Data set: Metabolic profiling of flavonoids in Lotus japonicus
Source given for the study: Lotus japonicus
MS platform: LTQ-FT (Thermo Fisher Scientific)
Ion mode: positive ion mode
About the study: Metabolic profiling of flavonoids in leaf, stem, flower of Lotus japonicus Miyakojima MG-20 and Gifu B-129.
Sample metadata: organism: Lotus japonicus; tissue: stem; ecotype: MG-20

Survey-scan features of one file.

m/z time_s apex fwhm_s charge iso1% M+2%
249.206 146 3.1e4 4 - - -
266.232 146 2.6e4 5 - - -
378.035 153 1.5e4 17 - - -
249.206 154 3.2e4 6 - - -
376.038 158 1.5e4 9 - - -
249.206 160 3.5e4 8 1 16 -
271.188 162 1.5e4 9 - - -
378.035 162 1.8e4 7 - - -
235.179 163 7.4e4 4 - - -
376.038 169 1.8e4 9 - - -
249.206 171 3.2e4 12 - - -
266.232 174 3.0e4 18 - - -
376.038 176 2.2e4 18 - - -
249.206 182 3.4e4 8 - - -
266.232 182 2.7e4 8 - - -
266.232 188 2.9e4 8 - - -
378.035 188 2.7e4 33 - - -
561.839 189 1.5e4 20 - - -
376.038 192 2.3e4 6 - - -
1125.647 194 5.2e4 2 - - -
266.232 194 2.6e4 3 - - -
249.206 196 3.4e4 6 - - -
810.391 197 3.8e4 4 - - -
1120.727 197 1.4e4 14 - - -
266.232 198 2.4e4 4 - - -
249.206 201 2.9e4 5 - - -
609.266 203 7.4e4 4 - - -
266.232 205 2.2e4 4 - - -
810.391 205 4.0e4 4 - - -
378.035 207 2.3e4 8 - - -
609.268 208 8.9e4 4 - - -
1125.631 209 5.0e4 4 - - -
609.264 211 8.1e4 5 - - -
266.232 213 2.4e4 5 - - -
378.035 214 2.1e4 7 - - -
249.206 215 3.1e4 12 - - -
379.040 216 1.5e4 5 - - -
610.286 217 8.4e4 3 - - -
810.389 221 3.9e4 5 - - -
266.232 224 2.9e4 5 - - -
249.206 225 3.6e4 10 - - -
811.418 225 3.1e4 60 - - -
380.033 227 2.6e4 3 - - -
266.232 227 2.2e4 5 - - -
609.269 228 7.7e4 3 - - -
378.035 228 2.7e4 11 - - -
561.839 229 1.9e4 38 - - -
266.232 233 3.1e4 7 - - -
249.206 234 3.6e4 5 1 17 -
1125.684 238 7.0e4 82 - - -
249.206 241 3.4e4 23 - - -
378.035 241 2.6e4 13 - - -
1101.696 245 8.9e4 99 - - -
376.038 246 2.8e4 54 - - -
1125.642 249 4.6e4 5 - - -
266.232 251 2.2e4 5 - - -
266.232 254 2.5e4 5 - - -
1119.725 259 4.9e4 87 - - -
1103.702 259 2.2e4 92 1 37 -
378.035 260 2.6e4 8 - - -
249.206 261 2.8e4 3 - - -
266.232 261 2.7e4 8 - - -
376.038 262 2.9e4 13 - - -
561.840 263 2.5e4 49 - - -
551.351 264 2.3e4 25 - - -
810.415 264 8.4e4 114 - - -
249.206 265 3.0e4 9 1 17 -
378.035 266 2.4e4 8 1 29 -
266.232 267 2.2e4 4 - - -
1125.632 267 4.8e4 2 - - -
811.919 269 1.3e4 27 - - -
1102.699 270 6.2e4 87 - - -
562.342 270 1.7e4 50 - - -
1118.722 271 6.6e4 100 - - -
376.038 271 2.8e4 8 - - -
266.232 271 2.6e4 5 - - -
1120.728 271 2.0e4 67 1 21 -
1126.686 271 1.7e4 67 - - -
810.916 272 6.8e4 117 - - -
249.206 276 3.0e4 13 1 20 -
376.038 277 2.6e4 5 - - -
810.398 279 5.7e4 3 - - -
562.335 283 1.7e4 7 - - -
266.232 283 1.7e4 4 - - -
478.988 283 2.8e4 4 - - -
611.286 284 1.8e4 3 - - -
280.993 285 1.5e4 3 - - -
315.941 289 2.4e4 8 - - -
280.993 289 1.9e4 5 - - -
213.018 289 1.6e4 11 - - -
570.325 290 3.0e4 19 - - -
299.963 290 2.2e4 4 - - -
257.977 291 1.6e4 8 - - -
266.232 292 1.5e4 9 - - -
280.993 294 3.1e4 5 - - -
299.964 294 3.1e4 4 - - -
816.985 297 3.3e4 21 - - -
814.987 298 3.2e4 19 - - -
818.982 298 1.9e4 15 - - -
296.970 298 1.5e4 5 - - -
257.977 299 2.1e4 5 - - -
315.941 300 3.4e4 13 - - -
499.882 300 1.4e4 16 - - -
378.035 301 5.5e4 3 - - -
265.016 301 1.8e4 30 - - -
296.970 301 1.4e4 5 - - -
213.018 302 2.7e4 7 - - -
257.977 302 2.1e4 3 - - -
570.827 304 2.4e4 37 - - -
333.158 305 2.1e4 16 - - -
299.964 306 8.1e4 7 - - -
334.912 307 3.2e4 13 - - -
276.948 308 1.7e4 5 - - -
213.018 309 1.8e4 7 - - -
299.964 310 8.0e4 5 - - -
570.325 310 3.3e4 13 - - -
315.941 313 4.5e4 6 - - -
810.916 313 3.3e4 6 - - -
299.964 314 7.4e4 7 - - -
276.947 314 1.5e4 5 - - -
280.993 315 3.1e4 7 - - -
378.036 316 4.6e4 3 - - -
317.181 317 1.4e4 9 - - -
480.982 317 6.6e4 4 - - -
478.986 318 2.5e4 16 - - -
814.988 318 2.5e4 16 - - -
816.985 318 2.5e4 15 - - -
810.411 318 5.5e4 3 - - -
213.018 319 2.6e4 8 - - -
315.941 319 5.6e4 4 - - -
296.971 319 2.0e4 17 - - -
301.961 320 1.7e4 11 - - -
276.947 322 2.3e4 7 - - -
299.964 323 7.7e4 3 - - -
334.912 323 4.2e4 4 - - -
280.993 323 2.4e4 5 - - -
208.039 323 1.7e4 6 - - -
213.018 324 2.4e4 4 - - -
376.038 324 1.6e4 6 - - -
561.840 327 2.8e4 7 2 75 -
271.188 328 5.3e4 6 - - -
378.035 328 1.4e4 6 - - -
272.189 329 4.9e4 3 - - -
1139.602 330 4.4e4 4 - - -
271.188 331 4.8e4 8 - - -
810.915 331 2.0e4 16 - - -
378.035 331 1.5e4 4 - - -
287.162 332 2.2e4 8 - - -
1140.613 334 4.2e4 2 - - -
810.415 336 2.9e4 3 - - -
1140.654 336 6.7e4 22 - - -
710.579 339 1.5e4 4 - - -
287.162 344 3.6e4 4 - - -
501.069 346 1.8e4 4 - - -
1141.661 347 5.9e4 8 - - -
1139.601 348 7.9e4 3 - - -
249.206 348 5.0e4 3 - - -
399.145 348 3.8e4 5 - - -
1124.636 349 6.0e4 3 - - -
1142.656 349 2.4e4 2 - - -
271.188 349 2.3e4 6 - - -
249.206 353 2.3e4 6 - - -
271.190 353 6.4e4 3 - - -
249.206 356 1.7e4 7 - - -
378.037 356 7.3e4 3 - - -
383.116 359 1.6e4 8 - - -
376.038 362 2.5e4 25 - - -
381.080 363 5.2e4 3 - - -
652.229 363 1.8e4 5 - - -
396.259 363 1.7e4 8 - - -
380.035 364 5.9e4 4 - - -
527.158 364 2.3e4 7 - - -
490.176 364 2.0e4 9 - - -
543.132 365 2.0e4 7 - - -
408.139 366 2.3e4 5 - - -
233.042 366 1.8e4 4 - - -
249.206 366 1.5e4 5 - - -
504.192 367 4.7e4 8 - - -
389.165 367 4.6e4 7 - - -
411.147 367 4.4e4 6 - - -
395.095 367 3.8e4 6 - - -
258.095 367 2.7e4 6 - - -
219.026 367 2.2e4 6 - - -
564.213 368 7.7e4 6 1 23 -
401.131 368 3.1e4 7 - - -
219.571 368 1.5e4 5 - - -
397.131 370 4.5e4 7 - - -
395.095 370 4.0e4 7 - - -
379.121 370 3.5e4 11 - - -
434.187 370 1.8e4 6 - - -
386.134 370 1.4e4 6 - - -
203.053 370 3.6e4 5 - - -
325.113 370 2.3e4 5 - - -
383.116 371 3.5e4 9 - - -
387.115 371 1.6e4 9 - - -
610.284 372 8.3e4 11 - - -
219.026 372 3.5e4 6 - - -
609.265 373 8.6e4 4 - - -
1140.604 373 3.8e4 6 - - -
726.359 374 3.8e4 7 1 33 -
249.206 374 1.9e4 6 - - -
445.086 374 1.7e4 8 - - -
690.213 376 1.5e4 5 - - -
705.185 376 1.9e4 7 - - -
689.211 377 3.3e4 7 - - -
249.206 377 1.8e4 5 - - -
365.105 378 2.4e4 9 - - -
381.081 380 7.7e4 3 - - -
379.121 381 2.7e4 5 - - -
1126.687 381 2.0e4 16 - - -
376.038 382 3.7e4 16 - - -
395.095 383 3.7e4 8 - - -
275.124 383 3.0e4 5 - - -
561.840 383 2.7e4 21 2 70 -
570.330 383 3.2e4 3 - - -
379.121 384 3.8e4 5 - - -
378.035 384 3.3e4 21 - - -
374.166 384 1.8e4 7 - - -
271.188 384 1.7e4 5 - - -
380.123 384 4.6e4 2 - - -
1141.656 384 2.6e4 17 - - -
735.252 385 1.5e4 5 - - -
1139.651 386 8.7e4 21 1 61 -
1125.685 386 7.2e4 21 - - -
347.077 388 3.4e4 7 - - -
291.068 388 2.2e4 7 - - -
349.076 388 1.5e4 8 - - -
271.188 388 1.5e4 5 - - -
376.038 391 3.2e4 13 - - -
609.273 392 8.3e4 3 - - -
991.265 392 5.3e4 4 1 38 -
975.288 392 2.5e4 5 - - -
667.194 392 1.6e4 4 - - -
759.163 393 4.8e4 4 - - -
322.150 393 3.0e4 6 - - -
769.192 393 2.6e4 4 - - -
753.214 393 2.3e4 4 - - -
867.784 394 6.8e4 13 - - -
1047.332 394 3.3e4 12 - - -
1039.343 394 2.4e4 12 - - -
1209.398 394 2.0e4 10 1 76 -
704.197 395 1.6e4 5 - - -
249.206 395 1.6e4 6 - - -
1047.833 395 1.6e4 10 - - -
696.725 395 6.3e4 6 - - -
490.177 396 5.5e4 5 - - -
353.611 396 3.3e4 9 2 27 -
1218.390 396 2.6e4 11 - - -
1388.945 396 1.9e4 10 - - -
353.608 396 1.6e4 7 2 55 -
702.266 397 7.2e4 12 1 22 -
475.177 397 6.8e4 14 - - -
366.109 397 5.9e4 6 - - -
684.256 397 4.2e4 7 - - -
851.263 397 3.7e4 6 - - -
383.077 397 3.4e4 7 - - -
869.273 397 1.8e4 7 - - -
867.238 397 1.7e4 5 - - -
362.095 397 8.7e4 3 - - -
325.113 398 8.2e4 6 - - -
705.185 398 4.4e4 6 1 28 -
342.139 398 2.9e4 6 - - -
504.192 398 2.6e4 6 - - -
509.148 398 2.4e4 5 - - -
1031.327 398 2.3e4 6 1 41 -
671.200 398 2.2e4 6 - - -
1026.372 398 1.9e4 6 - - -
666.245 398 1.7e4 4 - - -
525.122 398 4.5e4 3 - - -
777.251 398 2.5e4 4 - - -
690.214 399 2.4e4 8 - - -
846.308 399 1.9e4 5 - - -
471.218 399 3.6e4 6 - - -
249.206 399 1.6e4 4 - - -
1038.341 400 3.2e4 12 2 100 -
1058.306 401 2.6e4 3 - - -
1217.386 401 4.1e4 12 2 95 -
525.166 401 3.4e4 7 - - -
383.077 401 2.8e4 8 - - -
785.239 401 2.6e4 5 2 64 -
883.257 401 2.3e4 7 - - -
884.756 401 2.0e4 12 - - -
1209.899 401 1.9e4 11 - - -
868.785 401 1.6e4 12 - - -
956.298 401 1.4e4 7 2 74 -
1049.337 401 1.4e4 13 - - -
614.182 401 1.3e4 10 2 55 -
713.699 402 3.1e4 4 - - -
533.155 402 8.9e4 8 2 41 -
696.224 402 8.8e4 13 1 32 -
1046.329 402 7.4e4 12 2 67 -
868.285 402 4.4e4 7 - - -
353.611 402 2.7e4 6 2 23 -
716.196 402 2.3e4 12 2 65 -
887.254 402 1.9e4 5 2 72 -
352.107 402 1.8e4 5 - - -
437.636 402 1.8e4 12 - - -
769.192 403 4.4e4 7 1 26 -
712.200 403 2.0e4 6 - - -
783.130 403 1.5e4 7 - - -
266.232 403 1.5e4 7 - - -
1388.449 404 4.0e4 2 - - -
811.417 404 2.7e4 22 - - -
753.214 404 3.5e4 6 1 33 -
743.186 404 2.1e4 6 - - -
504.192 405 2.0e4 7 - - -
778.134 405 1.5e4 7 - - -
378.035 406 3.5e4 28 - - -
427.076 406 1.4e4 4 - - -
271.188 406 1.4e4 10 - - -
249.206 407 2.0e4 9 - - -
704.198 407 2.4e4 2 - - -
322.149 408 2.7e4 4 - - -
615.174 408 1.3e4 5 - - -
362.094 408 5.6e4 3 - - -
411.097 408 2.6e4 3 - - -
903.249 410 3.2e4 7 1 31 -
376.038 410 3.0e4 12 - - -
1126.687 410 1.9e4 22 - - -
671.183 412 3.6e4 7 - - -
561.134 412 1.8e4 7 - - -
306.137 412 6.7e4 7 - - -
609.264 412 1.8e4 8 - - -
673.181 412 1.5e4 6 - - -
631.243 413 2.0e4 5 - - -
327.116 413 1.9e4 6 - - -
343.090 413 1.6e4 7 - - -
271.188 413 1.6e4 7 - - -
448.229 415 1.4e4 5 - - -
527.158 416 2.0e4 6 - - -
360.150 417 3.4e4 6 - - -
562.342 417 1.8e4 23 - - -
1139.650 419 8.6e4 23 1 63 25
376.038 419 3.6e4 15 - - -
266.232 419 1.6e4 5 - - -
360.150 421 2.6e4 7 - - -
1118.722 422 4.1e4 34 1 64 27
782.386 422 2.8e4 6 1 49 -
249.206 422 2.1e4 6 - - -
1103.702 422 1.7e4 56 - - -
379.038 422 1.7e4 4 - - -
457.116 423 2.8e4 4 - - -
473.081 423 2.5e4 4 - - -
228.107 423 2.0e4 4 - - -
266.232 423 1.5e4 3 - - -
543.131 423 1.4e4 5 - - -
459.102 424 5.0e4 5 - - -
233.063 424 3.9e4 5 - - -
805.221 425 3.1e4 5 - - -
800.266 425 1.7e4 6 - - -
271.187 425 7.1e4 5 - - -
249.206 426 2.2e4 4 - - -
744.083 426 2.7e4 4 - - -
403.135 426 5.0e4 4 - - -
331.197 426 4.1e4 4 - - -
627.174 426 2.7e4 5 - - -
689.210 426 1.9e4 4 - - -
380.032 427 2.7e4 4 - - -
683.142 427 7.8e4 5 - - -
662.213 427 4.7e4 4 - - -
333.585 427 3.2e4 4 - - -
455.151 427 2.2e4 5 - - -
1005.223 428 2.6e4 4 - - -
455.261 428 2.2e4 4 - - -
266.232 429 1.8e4 10 - - -
562.341 435 2.6e4 202 - - -
561.839 438 3.7e4 91 1 26 -
378.035 440 3.8e4 13 1 18 -
266.232 440 1.6e4 5 - - -
249.206 440 2.6e4 6 - - -
561.832 440 1.6e4 106 2 83 -
376.038 441 3.8e4 8 - - -
1125.606 443 8.0e4 4 - - -
365.105 443 2.8e4 17 - - -
501.076 444 1.7e4 13 - - -
266.232 444 1.6e4 13 - - -
249.206 447 2.1e4 6 - - -
360.150 447 2.0e4 16 - - -
441.019 448 1.6e4 15 - - -
378.035 449 4.7e4 4 - - -
376.038 450 4.9e4 8 - - -
818.981 450 3.3e4 13 - - -
817.988 450 1.6e4 13 - - -
814.987 451 4.9e4 19 1 37 -
360.150 451 2.6e4 4 - - -
816.984 452 5.5e4 19 - - -
378.035 452 4.8e4 10 - - -
812.990 452 2.0e4 13 - - -
540.611 456 3.3e4 5 - - -
379.036 460 3.0e4 3 - - -
266.232 461 1.9e4 5 - - -
271.190 462 8.4e4 2 - - -
376.038 462 5.0e4 11 - - -
249.206 462 2.1e4 6 - - -
360.150 464 2.5e4 17 - - -
266.232 464 1.8e4 7 - - -
378.035 465 4.7e4 8 - - -
810.389 465 4.1e4 4 - - -
365.105 466 4.5e4 4 - - -
377.039 468 3.5e4 3 - - -
